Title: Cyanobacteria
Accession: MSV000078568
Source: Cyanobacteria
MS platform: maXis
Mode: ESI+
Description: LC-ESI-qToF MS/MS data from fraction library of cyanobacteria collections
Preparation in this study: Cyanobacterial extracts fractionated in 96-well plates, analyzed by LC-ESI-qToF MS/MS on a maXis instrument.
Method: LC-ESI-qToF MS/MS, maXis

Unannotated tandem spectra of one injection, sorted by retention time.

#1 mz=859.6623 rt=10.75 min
#m/e	relative abundance %
857.525	11
556.850	10
523.607	14
443.305	10
442.305	45
441.296	100
439.506	10
379.918	10
226.952	33
158.959	12

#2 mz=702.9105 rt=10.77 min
#m/e	relative abundance %
701.392	14
610.713	9
607.285	9
566.888	11
498.896	21
431.920	11
430.911	58
362.925	25
226.949	100
158.964	34

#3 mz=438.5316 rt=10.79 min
#m/e	relative abundance %
407.229	100
399.188	58
376.160	59
373.151	57
371.161	80
357.149	56
321.359	72
302.177	88
207.893	73
179.103	57

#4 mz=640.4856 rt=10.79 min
#m/e	relative abundance %
638.303	90
636.111	72
594.796	88
569.299	63
507.133	65
474.361	64
472.927	76
333.958	67
226.948	100
130.157	64

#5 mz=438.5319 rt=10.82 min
#m/e	relative abundance %
429.384	56
423.347	53
394.887	56
381.810	59
371.163	100
233.917	53
215.256	54
214.254	66
184.884	64
180.106	62

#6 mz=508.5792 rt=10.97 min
#m/e	relative abundance %
441.298	89
396.418	33
368.388	35
301.168	36
285.288	32
284.290	100
271.156	34
257.267	59
256.264	32
192.078	44

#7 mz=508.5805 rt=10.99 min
#m/e	relative abundance %
506.567	53
506.328	61
437.288	42
413.247	44
306.891	66
284.294	100
270.315	87
256.261	92
253.176	57
243.942	47

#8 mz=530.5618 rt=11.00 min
#m/e	relative abundance %
528.539	36
527.436	26
403.234	26
354.272	21
311.932	22
279.228	25
268.136	21
228.966	23
226.951	100
134.946	22

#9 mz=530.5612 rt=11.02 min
#m/e	relative abundance %
528.546	15
528.298	17
527.406	9
486.410	8
456.310	12
455.303	12
362.917	10
227.954	9
226.949	100
158.963	21

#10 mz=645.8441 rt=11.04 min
#m/e	relative abundance %
643.487	61
643.283	50
641.938	58
624.280	52
601.789	58
596.291	50
442.871	49
373.206	46
362.918	45
226.950	100

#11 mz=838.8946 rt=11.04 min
#m/e	relative abundance %
772.496	12
708.648	13
702.860	20
634.867	16
566.882	22
498.904	14
430.908	20
362.917	14
303.065	12
226.949	100

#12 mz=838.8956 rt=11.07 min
#m/e	relative abundance %
770.846	13
702.868	13
634.885	14
566.884	35
430.909	22
362.925	28
362.888	10
294.943	17
226.951	100
158.965	22

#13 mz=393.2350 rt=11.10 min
#m/e	relative abundance %
391.380	67
377.228	96
352.845	100
347.111	83
310.129	90
257.008	98
243.931	88
226.948	96
158.961	77

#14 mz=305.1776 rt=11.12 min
#m/e	relative abundance %
303.181	80
303.148	88
235.133	100
167.109	78

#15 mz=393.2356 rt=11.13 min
#m/e	relative abundance %
390.401	45
352.813	45
350.816	36
276.971	43
226.950	100
176.984	53
158.960	84

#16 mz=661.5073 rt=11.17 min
#m/e	relative abundance %
658.363	83
524.828	71
457.842	66
405.224	67
362.922	70
350.208	75
349.193	73
252.878	100
226.949	88
184.887	66

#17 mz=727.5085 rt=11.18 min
#m/e	relative abundance %
686.427	22
685.432	50
663.464	13
662.468	60
661.467	100
488.783	11
320.866	9
250.877	15
226.949	14
158.967	18

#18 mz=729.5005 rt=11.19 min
#m/e	relative abundance %
727.992	5
727.458	16
685.438	7
663.470	17
662.467	33
661.464	100
431.932	4
430.911	8
349.195	5
226.953	8

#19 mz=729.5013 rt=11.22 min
#m/e	relative abundance %
727.452	15
686.437	6
685.435	5
663.466	13
662.466	50
661.464	100
405.224	9
350.198	5
349.193	17
252.875	10

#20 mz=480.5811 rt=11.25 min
#m/e	relative abundance %
478.278	28
442.297	66
441.293	56
439.314	100
256.311	35
227.249	26
226.949	26
226.257	31
176.077	29
146.123	25

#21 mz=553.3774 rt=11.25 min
#m/e	relative abundance %
551.630	7
551.349	25
550.627	13
509.547	6
508.544	24
499.282	8
498.280	38
497.277	100
442.221	6
441.217	12

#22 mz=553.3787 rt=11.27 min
#m/e	relative abundance %
551.354	8
509.547	5
508.542	12
499.285	5
498.282	30
497.279	100

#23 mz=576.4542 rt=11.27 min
#m/e	relative abundance %
573.340	17
522.358	17
521.356	43
520.354	100
476.303	26
475.298	89
419.230	26
364.174	20
363.171	96
307.107	51

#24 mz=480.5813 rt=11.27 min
#m/e	relative abundance %
442.300	28
441.317	42
440.326	24
439.316	100
333.314	21
249.158	25
226.941	22
173.019	78
158.970	20
107.967	20

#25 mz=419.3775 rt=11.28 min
#m/e	relative abundance %
417.369	9
417.333	10
417.247	10
416.296	13
294.894	7
207.102	7
179.074	9
154.054	12
153.125	7
153.053	100

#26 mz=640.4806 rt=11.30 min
#m/e	relative abundance %
637.990	69
637.431	79
637.284	93
635.826	64
492.274	65
313.269	65
309.329	79
283.259	90
226.948	100
226.123	68

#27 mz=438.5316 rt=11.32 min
#m/e	relative abundance %
436.283	17
407.724	14
401.746	14
395.962	14
371.155	47
301.168	16
270.973	17
190.910	13
175.033	20
173.019	100

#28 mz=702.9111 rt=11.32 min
#m/e	relative abundance %
701.387	25
699.496	19
669.453	14
654.434	16
498.905	23
431.906	16
430.917	70
362.925	52
226.951	100
158.961	79

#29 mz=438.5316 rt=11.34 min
#m/e	relative abundance %
435.206	38
371.160	63
354.423	36
329.802	39
305.160	43
215.053	38
186.884	36
179.898	40
175.033	70
173.021	100

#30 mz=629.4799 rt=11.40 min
#m/e	relative abundance %
627.636	24
623.762	25
362.935	31
345.243	23
310.012	30
226.952	100
194.127	23
158.960	65
123.107	27
122.091	23

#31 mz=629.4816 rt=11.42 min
#m/e	relative abundance %
627.377	42
498.932	23
430.915	32
427.861	27
373.196	33
362.931	38
317.169	34
226.949	100
158.962	30
122.092	24

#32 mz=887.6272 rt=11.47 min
#m/e	relative abundance %
610.274	13
609.270	32
608.255	16
592.260	27
591.259	100
559.234	21
549.249	16
532.235	10
531.237	34
226.951	13

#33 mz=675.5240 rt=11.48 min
#m/e	relative abundance %
673.503	100
640.456	52
430.921	53
419.315	55
404.907	92
399.248	49
378.902	55
371.159	54
214.217	51
158.963	48

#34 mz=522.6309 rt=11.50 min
#m/e	relative abundance %
520.586	26
520.378	21
520.315	20
506.672	27
320.864	31
306.211	23
270.316	100
226.952	23
216.920	21
184.889	35

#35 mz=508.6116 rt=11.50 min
#m/e	relative abundance %
506.548	43
440.145	41
382.381	46
371.168	43
307.187	38
270.318	35
257.109	36
256.295	59
256.268	100
226.950	60

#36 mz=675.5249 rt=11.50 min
#m/e	relative abundance %
672.440	34
615.361	32
547.393	55
526.471	33
430.916	44
404.915	40
401.933	46
364.219	54
226.949	100
200.958	34

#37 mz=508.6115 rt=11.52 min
#m/e	relative abundance %
506.667	44
442.302	48
439.147	50
304.976	41
286.297	43
284.291	58
257.258	50
256.260	100
252.873	40
226.951	55

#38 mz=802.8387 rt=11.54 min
#m/e	relative abundance %
498.902	20
430.916	17
425.877	11
388.755	10
362.922	19
278.135	9
268.965	11
226.985	10
226.951	100
158.961	38

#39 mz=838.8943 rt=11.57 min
#m/e	relative abundance %
702.864	30
634.875	30
566.886	25
498.896	17
430.911	36
362.921	28
294.937	11
293.105	8
226.948	100
158.961	11

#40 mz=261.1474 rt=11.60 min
#m/e	relative abundance %
259.276	100
259.119	38
259.069	48
120.900	46
89.127	49

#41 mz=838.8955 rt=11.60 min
#m/e	relative abundance %
771.480	9
770.829	20
702.857	25
634.871	15
566.885	17
498.894	10
438.511	12
430.913	17
362.916	15
226.949	100

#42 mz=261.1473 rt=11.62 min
#m/e	relative abundance %
259.284	85
259.118	77
227.861	66
219.093	66
214.994	92
207.130	66
205.124	100
188.984	91
180.980	70
104.058	96

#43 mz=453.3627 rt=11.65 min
#m/e	relative abundance %
451.264	14
450.315	13
413.275	17
384.192	15
383.194	17
229.065	12
228.267	19
216.925	13
188.038	31
187.035	100

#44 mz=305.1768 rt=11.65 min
#m/e	relative abundance %
303.138	66
302.122	75
285.176	76
278.723	64
238.950	66
236.137	81
230.946	100
227.144	83
214.858	63
203.111	76

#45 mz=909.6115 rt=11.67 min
#m/e	relative abundance %
632.250	27
631.251	100
613.238	31
587.261	31
582.218	24
581.212	54
556.238	26
555.232	51
537.224	65
226.950	39

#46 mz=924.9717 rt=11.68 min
#m/e	relative abundance %
922.985	10
922.019	15
647.232	11
515.761	9
498.898	12
496.572	19
495.570	48
494.565	100
226.948	41
158.962	9

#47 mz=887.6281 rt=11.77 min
#m/e	relative abundance %
869.552	14
610.272	23
609.267	50
608.260	19
592.260	43
591.259	100
560.231	12
559.230	17
549.246	16
531.236	22

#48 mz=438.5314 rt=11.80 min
#m/e	relative abundance %
406.217	31
371.160	100
300.992	28
271.077	27
267.966	31
260.252	27
226.952	43
212.095	28
185.892	31
173.025	28

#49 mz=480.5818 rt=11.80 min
#m/e	relative abundance %
478.779	88
478.311	58
441.293	71
382.392	60
321.866	58
275.169	65
226.946	100
197.973	91
187.033	62
75.104	58

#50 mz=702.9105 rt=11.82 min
#m/e	relative abundance %
699.490	14
698.992	14
568.894	10
566.890	36
498.898	16
430.912	90
362.928	26
296.990	10
226.951	100
158.962	39

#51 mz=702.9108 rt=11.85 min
#m/e	relative abundance %
701.391	12
699.492	18
698.990	15
566.885	24
498.899	31
430.914	49
362.931	30
242.922	11
226.951	100
158.961	31

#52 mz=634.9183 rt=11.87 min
#m/e	relative abundance %
633.413	17
569.309	15
498.900	18
430.913	59
362.926	77
283.263	12
258.301	13
235.128	40
226.949	100
158.960	33

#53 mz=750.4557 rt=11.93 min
#m/e	relative abundance %
748.855	20
747.855	16
746.841	16
712.380	20
711.386	36
710.381	36
709.380	100
693.341	15
566.892	13
226.954	33

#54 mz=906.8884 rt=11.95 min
#m/e	relative abundance %
632.253	34
631.250	100
613.242	24
587.265	31
582.216	20
581.215	43
555.234	64
538.226	22
537.225	56
226.951	27

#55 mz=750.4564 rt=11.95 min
#m/e	relative abundance %
746.841	14
713.389	7
712.386	25
711.381	47
710.380	33
709.381	100
693.343	6
494.572	8
447.905	7
226.952	12

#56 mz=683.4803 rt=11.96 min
#m/e	relative abundance %
680.678	39
620.482	37
613.331	42
495.569	40
427.275	60
371.197	44
362.917	37
317.170	37
226.948	100
158.966	49

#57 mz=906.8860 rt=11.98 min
#m/e	relative abundance %
632.259	37
631.253	100
614.244	19
613.243	34
588.261	18
587.264	21
581.218	32
555.236	47
537.227	43
226.951	36

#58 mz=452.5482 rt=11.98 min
#m/e	relative abundance %
424.401	76
409.789	88
408.215	86
385.205	98
381.289	76
316.141	98
287.157	76
243.931	100
226.951	86
215.118	86

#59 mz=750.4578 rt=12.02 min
#m/e	relative abundance %
713.384	6
712.385	20
711.382	59
710.388	49
709.382	100
693.350	6

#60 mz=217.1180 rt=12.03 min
#m/e	relative abundance %
215.132	70
215.086	100
201.134	61
190.155	53
170.960	47
145.117	49
135.092	57

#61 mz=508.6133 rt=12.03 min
#m/e	relative abundance %
458.229	66
441.310	69
411.224	67
371.210	100
371.179	69
331.175	75
303.276	73
270.310	77
254.281	72
97.104	69

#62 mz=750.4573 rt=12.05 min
#m/e	relative abundance %
712.384	20
711.383	45
710.386	35
709.383	100
693.351	4

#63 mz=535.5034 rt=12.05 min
#m/e	relative abundance %
454.335	48
401.940	44
365.754	50
362.922	47
284.291	45
266.280	57
265.960	100
226.951	67
158.961	88
129.990	48

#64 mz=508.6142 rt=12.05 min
#m/e	relative abundance %
506.546	68
501.084	100
444.735	64
440.151	83
430.913	61
316.367	56
256.264	58
226.953	71
156.075	81
133.097	64

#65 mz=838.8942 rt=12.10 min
#m/e	relative abundance %
702.860	24
634.871	36
566.885	27
498.907	23
430.913	28
362.923	29
294.938	17
265.965	12
226.951	100
158.965	20

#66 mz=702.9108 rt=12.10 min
#m/e	relative abundance %
698.989	22
566.885	18
431.917	14
430.912	85
362.922	27
345.163	32
289.098	24
226.949	100
158.964	33
147.115	14

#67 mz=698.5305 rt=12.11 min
#m/e	relative abundance %
696.642	13
634.880	15
566.888	11
498.893	11
430.915	51
362.927	39
311.290	11
227.949	13
226.950	100
158.963	20

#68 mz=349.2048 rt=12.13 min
#m/e	relative abundance %
347.253	100
347.165	69
347.136	46
309.207	49
291.232	48
281.927	68
279.109	48
236.968	52
168.140	44

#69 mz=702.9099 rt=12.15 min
#m/e	relative abundance %
566.889	20
498.900	27
430.913	91
362.928	24
361.144	19
345.162	40
294.937	15
226.949	100
158.961	51
147.116	36

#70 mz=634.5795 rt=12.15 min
#m/e	relative abundance %
498.907	47
492.393	21
430.913	68
393.318	16
364.927	14
363.928	20
362.925	63
238.145	13
226.951	100
158.961	44

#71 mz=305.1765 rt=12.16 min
#m/e	relative abundance %
303.230	75
303.147	46
303.115	66
301.120	89
264.055	70
232.816	100
227.133	66
221.120	72
191.097	72
176.140	74

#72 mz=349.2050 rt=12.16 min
#m/e	relative abundance %
347.254	100
307.191	56
289.146	51
284.807	61
226.947	53
216.920	54
164.911	71
158.962	85

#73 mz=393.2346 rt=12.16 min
#m/e	relative abundance %
351.745	28
336.191	27
256.956	54
243.939	28
238.115	24
226.951	70
193.933	29
173.079	37
170.068	27
158.959	100

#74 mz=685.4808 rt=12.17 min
#m/e	relative abundance %
683.428	100
681.426	14
640.510	11
578.227	11
566.892	12
413.215	11
362.924	13
226.952	15

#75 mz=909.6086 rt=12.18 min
#m/e	relative abundance %
702.864	18
631.258	37
582.205	17
556.241	19
538.235	20
537.222	31
362.923	31
227.952	17
226.947	100
158.961	18

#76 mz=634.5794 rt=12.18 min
#m/e	relative abundance %
617.521	15
566.882	15
498.895	38
431.923	13
430.911	100
362.924	54
228.956	13
227.951	17
226.948	96
158.963	31

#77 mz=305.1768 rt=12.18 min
#m/e	relative abundance %
303.128	100
303.103	58
285.183	43
238.993	37
172.093	53

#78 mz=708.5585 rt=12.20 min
#m/e	relative abundance %
665.460	11
664.456	30
663.452	73
607.389	19
552.329	20
551.326	45
496.268	32
495.265	100
440.206	9
439.201	19

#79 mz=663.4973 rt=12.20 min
#m/e	relative abundance %
607.390	35
551.324	21
496.267	38
495.266	100
439.202	53
384.144	13
383.143	19
362.922	13
327.072	16
226.948	25

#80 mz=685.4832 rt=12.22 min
#m/e	relative abundance %
683.431	100
665.463	49
664.455	47

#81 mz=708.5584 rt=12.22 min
#m/e	relative abundance %
664.457	25
663.453	65
608.395	9
607.391	17
553.332	8
552.330	20
551.328	56
496.269	29
495.267	100
439.201	23

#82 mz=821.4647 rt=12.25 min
#m/e	relative abundance %
818.566	13
687.439	14
686.435	40
685.430	100
430.906	11
362.923	15
226.948	31
158.960	14
157.095	12
157.078	17

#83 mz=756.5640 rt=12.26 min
#m/e	relative abundance %
753.408	12
713.384	23
712.380	100
711.377	75
696.342	11
695.337	13
687.436	12
686.434	37
685.430	88
226.949	26

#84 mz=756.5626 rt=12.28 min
#m/e	relative abundance %
754.422	15
713.382	31
712.380	100
711.376	63
696.343	12
687.436	20
686.435	34
685.429	73
227.957	12
94.060	19

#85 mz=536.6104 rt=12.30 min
#m/e	relative abundance %
534.560	27
519.144	18
453.816	22
453.783	19
401.935	23
284.297	100
282.317	21
277.031	17
265.961	25
116.101	19

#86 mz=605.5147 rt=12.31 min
#m/e	relative abundance %
603.540	56
603.408	100
574.359	49
562.411	38
401.931	73
335.980	39
265.960	79
226.948	46
215.089	37
207.019	37

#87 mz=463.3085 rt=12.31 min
#m/e	relative abundance %
460.377	43
417.349	42
400.932	41
377.865	43
315.157	44
294.942	38
227.952	44
226.952	100
146.979	42
132.986	45

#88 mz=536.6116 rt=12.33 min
#m/e	relative abundance %
492.534	24
453.773	32
449.197	24
408.785	23
340.355	24
336.932	31
284.292	100
265.958	36
226.949	56
162.941	24

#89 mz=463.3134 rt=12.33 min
#m/e	relative abundance %
460.800	24
460.185	25
332.218	24
251.188	21
242.281	48
226.952	100
200.104	22
158.958	27
146.827	23
127.034	25

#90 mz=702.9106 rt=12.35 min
#m/e	relative abundance %
701.403	15
663.449	20
634.872	12
566.890	52
498.898	30
430.914	100
362.925	36
294.938	11
226.950	54
158.961	15

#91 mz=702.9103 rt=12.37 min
#m/e	relative abundance %
663.450	8
634.880	10
566.890	21
498.903	23
431.919	9
430.913	100
362.924	20
294.937	7
226.950	51
158.962	11

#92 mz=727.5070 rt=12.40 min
#m/e	relative abundance %
704.433	9
702.870	5
688.469	6
687.451	11
686.438	60
685.435	100
458.135	5
430.914	5
369.245	6
226.947	9

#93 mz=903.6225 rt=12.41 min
#m/e	relative abundance %
838.840	14
771.842	13
702.861	25
634.881	20
566.890	17
537.249	15
430.914	15
362.929	28
226.951	100
158.964	30

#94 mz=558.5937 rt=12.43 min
#m/e	relative abundance %
556.534	60
510.394	47
488.770	47
429.699	42
393.210	44
352.799	41
330.838	41
302.016	55
227.953	55
226.946	100

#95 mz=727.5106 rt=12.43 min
#m/e	relative abundance %
725.550	8
689.369	8
688.486	9
687.445	10
686.441	76
685.435	100
432.099	8
226.947	23
209.032	8
159.960	10

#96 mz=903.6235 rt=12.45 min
#m/e	relative abundance %
838.853	14
770.851	22
634.869	17
625.258	10
498.899	17
430.910	14
362.923	32
294.942	11
226.951	100
158.960	23

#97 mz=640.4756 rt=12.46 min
#m/e	relative abundance %
637.303	52
569.314	83
560.280	49
550.841	48
371.167	100
283.260	68
254.290	49
175.956	50
158.961	51
122.094	47

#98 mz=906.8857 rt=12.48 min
#m/e	relative abundance %
904.563	15
903.566	15
702.858	16
634.870	32
566.886	31
498.902	23
430.911	28
362.925	49
226.950	100
158.962	34

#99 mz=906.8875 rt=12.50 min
#m/e	relative abundance %
904.563	20
903.562	16
838.842	14
702.854	29
634.873	27
498.897	16
430.910	19
362.926	31
226.948	100
158.962	21

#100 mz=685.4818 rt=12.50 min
#m/e	relative abundance %
683.543	20
683.425	100
682.409	27
681.562	22
471.280	20
442.910	19
430.916	20
362.921	29
258.062	20
226.948	54
